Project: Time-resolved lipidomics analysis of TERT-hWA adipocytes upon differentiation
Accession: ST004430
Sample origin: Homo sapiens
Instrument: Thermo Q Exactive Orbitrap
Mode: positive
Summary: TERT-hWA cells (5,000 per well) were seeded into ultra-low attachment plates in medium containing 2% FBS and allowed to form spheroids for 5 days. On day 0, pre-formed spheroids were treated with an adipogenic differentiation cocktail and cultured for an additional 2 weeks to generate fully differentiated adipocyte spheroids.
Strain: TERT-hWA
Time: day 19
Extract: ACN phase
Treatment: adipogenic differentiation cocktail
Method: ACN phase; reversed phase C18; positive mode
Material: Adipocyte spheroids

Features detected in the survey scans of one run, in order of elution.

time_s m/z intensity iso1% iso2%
1323 616.817 9.5e4 - -
1323 672.527 5.2e4 - -
1323 538.147 4.4e4 - -
1325 845.701 1.0e5 - -
1325 567.893 7.3e4 - -
1325 845.801 4.9e4 - -
1325 381.341 4.8e4 - -
1325 628.194 4.3e4 - -
1328 583.880 1.4e5 - -
1328 352.234 5.3e4 - -
1328 295.190 4.8e4 - -
1333 330.264 5.0e4 - -
1333 385.293 4.8e4 - -
1333 407.280 4.3e4 - -
1336 321.206 5.2e4 - -
1336 353.194 4.9e4 - -
1336 357.204 4.5e4 - -
1336 376.060 4.1e4 - -
1341 274.171 6.0e4 - -
1341 310.201 5.6e4 - -
1341 555.177 5.1e4 - -
1341 339.178 4.8e4 - -
1341 693.838 4.3e4 - -
1341 954.757 4.2e4 - -
1341 638.657 4.2e4 - -
1341 322.296 4.0e4 - -
1344 750.559 6.0e4 - -
1347 563.371 5.4e4 - -
1347 563.823 5.3e4 - -
1347 463.131 5.2e4 - -
1347 613.184 4.4e4 - -
1349 709.826 8.3e4 - -
1349 400.828 6.2e4 - -
1349 368.292 5.6e4 - -
1349 702.537 5.4e4 - -
1349 348.202 4.9e4 - -
1349 328.249 4.6e4 - -
1352 429.320 6.0e4 - -
1352 830.808 5.0e4 - -
1355 258.207 5.0e4 - -
1355 888.766 4.5e4 - -
1355 665.462 4.3e4 - -
1357 344.035 6.1e4 - -
1357 374.327 5.7e4 - -
1357 803.545 5.5e4 - -
1357 337.163 5.5e4 - -
1357 421.889 5.5e4 - -
1357 309.284 5.4e4 - -
1357 267.232 5.0e4 - -
1357 732.553 4.5e4 - -
1357 353.230 4.4e4 - -
1357 628.194 4.3e4 - -
1360 777.814 7.0e4 - -
1360 298.246 6.5e4 - -
1363 904.834 8.7e4 - -
1363 392.229 5.1e4 - -
1363 297.279 4.7e4 - -
1363 672.527 4.5e4 - -
1365 357.204 5.9e4 - -
1365 538.164 5.6e4 - -
1365 369.298 4.6e4 - -
1368 464.294 4.7e4 - -
1368 1032.774 4.7e4 - -
1368 693.837 4.5e4 - -
1368 407.280 4.5e4 - -
1368 311.295 4.5e4 - -
1371 409.272 4.8e4 - -
1371 659.515 4.3e4 - -
1371 283.973 4.0e4 - -
1373 883.774 8.3e4 - -
1373 909.789 7.7e4 65 -
1373 878.818 7.3e4 - -
1373 399.179 6.7e4 - -
1373 905.837 6.2e4 - -
1376 538.801 6.3e4 - -
1376 371.885 5.8e4 - -
1376 341.094 4.2e4 - -
1378 614.820 1.5e5 - -
1378 470.813 5.5e4 - -
1378 300.114 4.9e4 - -
1378 371.102 4.7e4 - -
1381 641.839 9.5e4 - -
1381 276.145 5.0e4 - -
1381 332.916 5.0e4 - -
1381 377.269 4.8e4 - -
1381 432.919 4.6e4 - -
1384 283.176 5.7e4 - -
1384 304.212 4.8e4 - -
1384 263.082 4.5e4 - -
1386 400.298 5.1e4 - -
1389 752.792 7.7e4 - -
1389 291.194 5.5e4 - -
1389 852.803 5.4e4 - -
1389 635.881 5.2e4 - -
1389 289.178 5.2e4 - -
1389 606.788 4.9e4 - -
1389 375.214 4.9e4 - -
1389 954.756 4.9e4 - -
1389 680.868 4.7e4 - -
1389 385.293 4.5e4 - -
